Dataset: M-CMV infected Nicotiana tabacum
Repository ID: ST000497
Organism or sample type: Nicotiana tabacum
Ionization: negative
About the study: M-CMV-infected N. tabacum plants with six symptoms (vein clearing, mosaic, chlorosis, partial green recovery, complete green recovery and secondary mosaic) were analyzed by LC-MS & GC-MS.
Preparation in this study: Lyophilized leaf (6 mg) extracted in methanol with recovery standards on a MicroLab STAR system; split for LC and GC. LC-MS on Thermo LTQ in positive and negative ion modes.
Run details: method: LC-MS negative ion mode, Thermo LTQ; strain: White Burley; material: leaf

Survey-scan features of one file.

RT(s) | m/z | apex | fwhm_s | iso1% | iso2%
244 | 699.4 | 5.9e2 | 5 | - | -
244 | 298.2 | 5.8e2 | 6 | - | -
245 | 841.5 | 1.6e3 | 4 | - | -
245 | 328.8 | 9.6e2 | 6 | - | -
245 | 715.1 | 3.0e3 | 2 | 36 | 18
245 | 229.0 | 2.3e3 | 18 | - | -
245 | 341.3 | 2.3e3 | 2 | 37 | -
245 | 968.4 | 1.4e3 | 6 | - | -
245 | 759.3 | 1.3e3 | 2 | 55 | -
245 | 578.3 | 1.1e3 | 3 | - | -
245 | 267.1 | 8.7e2 | 5 | - | -
245 | 272.4 | 8.2e2 | 4 | - | -
245 | 700.5 | 7.1e2 | 6 | - | -
245 | 424.5 | 7.0e2 | 8 | - | -
245 | 873.0 | 6.6e2 | 5 | - | -
246 | 282.3 | 6.9e2 | 18 | - | -
246 | 388.7 | 6.9e2 | 6 | - | -
246 | 425.3 | 6.1e2 | 4 | - | -
246 | 345.2 | 5.7e2 | 16 | - | -
247 | 624.8 | 9.1e2 | 5 | - | -
247 | 439.2 | 6.1e2 | 9 | - | -
247 | 587.0 | 4.5e3 | 2 | 42 | 12
247 | 577.1 | 9.8e2 | 3 | - | -
247 | 969.3 | 9.7e2 | 5 | - | -
247 | 520.5 | 8.4e2 | 3 | - | -
247 | 417.2 | 7.3e2 | 10 | - | -
247 | 397.4 | 6.6e2 | 3 | - | -
247 | 455.3 | 6.4e2 | 5 | - | -
247 | 545.3 | 5.9e2 | 3 | - | -
247 | 477.3 | 5.7e2 | 3 | - | -
248 | 521.2 | 2.9e3 | 2 | 38 | -
248 | 118.1 | 1.8e3 | 23 | - | -
248 | 111.1 | 1.4e3 | 3 | - | -
248 | 427.2 | 6.5e2 | 12 | - | -
248 | 490.7 | 6.2e2 | 2 | - | -
248 | 434.4 | 6.0e2 | 4 | - | -
248 | 263.3 | 2.8e3 | 2 | - | -
248 | 569.2 | 1.1e3 | 5 | - | -
248 | 454.4 | 1.0e3 | 3 | - | -
248 | 383.2 | 9.3e2 | 3 | - | -
248 | 435.2 | 8.3e2 | 2 | - | -
248 | 569.9 | 7.6e2 | 3 | - | -
248 | 661.4 | 7.5e2 | 6 | - | -
249 | 316.9 | 3.2e3 | 4 | - | -
249 | 869.0 | 3.0e3 | 2 | - | -
249 | 733.2 | 2.6e3 | 3 | 71 | -
249 | 311.2 | 1.9e3 | 3 | - | -
249 | 206.2 | 1.3e3 | 2 | - | -
249 | 345.3 | 1.3e3 | 2 | - | -
249 | 404.1 | 1.2e3 | 4 | - | -
249 | 347.3 | 1.2e3 | 4 | - | -
249 | 625.3 | 1.1e3 | 3 | - | -
249 | 567.2 | 9.7e2 | 2 | - | -
249 | 389.4 | 9.6e2 | 6 | - | -
249 | 353.2 | 9.3e2 | 4 | - | -
249 | 679.3 | 6.7e2 | 2 | - | -
249 | 547.3 | 6.4e2 | 4 | - | -
249 | 317.4 | 4.0e3 | 2 | - | -
249 | 867.3 | 4.0e3 | 4 | - | -
249 | 842.6 | 2.8e3 | 2 | - | -
249 | 315.2 | 1.2e3 | 8 | - | -
249 | 837.4 | 1.2e3 | 2 | - | -
249 | 377.4 | 8.1e2 | 3 | - | -
249 | 587.4 | 7.4e2 | 3 | - | -
250 | 473.5 | 4.4e3 | 6 | - | -
250 | 535.5 | 2.9e3 | 4 | - | -
250 | 411.1 | 2.4e3 | 5 | 29 | -
250 | 104.1 | 2.2e3 | 50 | - | -
250 | 367.3 | 2.2e3 | 3 | - | -
250 | 390.3 | 2.1e3 | 4 | - | -
250 | 634.7 | 1.6e3 | 3 | - | -
250 | 621.2 | 1.3e3 | 2 | - | -
250 | 654.6 | 1.3e3 | 4 | - | -
250 | 391.0 | 1.3e3 | 3 | - | -
250 | 324.4 | 1.2e3 | 1 | - | -
250 | 612.6 | 1.1e3 | 2 | 28 | -
250 | 616.6 | 1.0e3 | 2 | - | -
250 | 343.3 | 9.6e2 | 3 | - | -
250 | 460.2 | 9.5e2 | 5 | - | -
250 | 607.4 | 9.1e2 | 5 | - | -
250 | 353.4 | 7.7e2 | 2 | - | -
250 | 833.0 | 6.9e2 | 4 | - | -
250 | 431.4 | 6.8e2 | 5 | - | -
250 | 307.2 | 5.8e2 | 11 | - | -
250 | 297.4 | 3.9e3 | 2 | 18 | -
250 | 154.2 | 2.9e3 | 3 | - | -
250 | 125.1 | 1.9e3 | 86 | - | -
250 | 218.1 | 9.4e2 | 3 | - | -
250 | 517.7 | 7.9e2 | 4 | - | -
250 | 459.3 | 7.2e2 | 3 | - | -
250 | 504.4 | 5.8e2 | 3 | - | -
250 | 349.3 | 2.1e3 | 3 | - | -
250 | 851.2 | 1.3e3 | 3 | - | -
250 | 543.3 | 7.6e2 | 2 | - | -
250 | 606.7 | 7.5e2 | 6 | - | -
250 | 450.4 | 6.1e2 | 11 | - | -
251 | 489.3 | 2.9e3 | 2 | - | -
251 | 401.3 | 1.9e3 | 5 | - | -
251 | 865.3 | 1.4e3 | 2 | 83 | -
251 | 871.0 | 1.2e3 | 5 | - | -
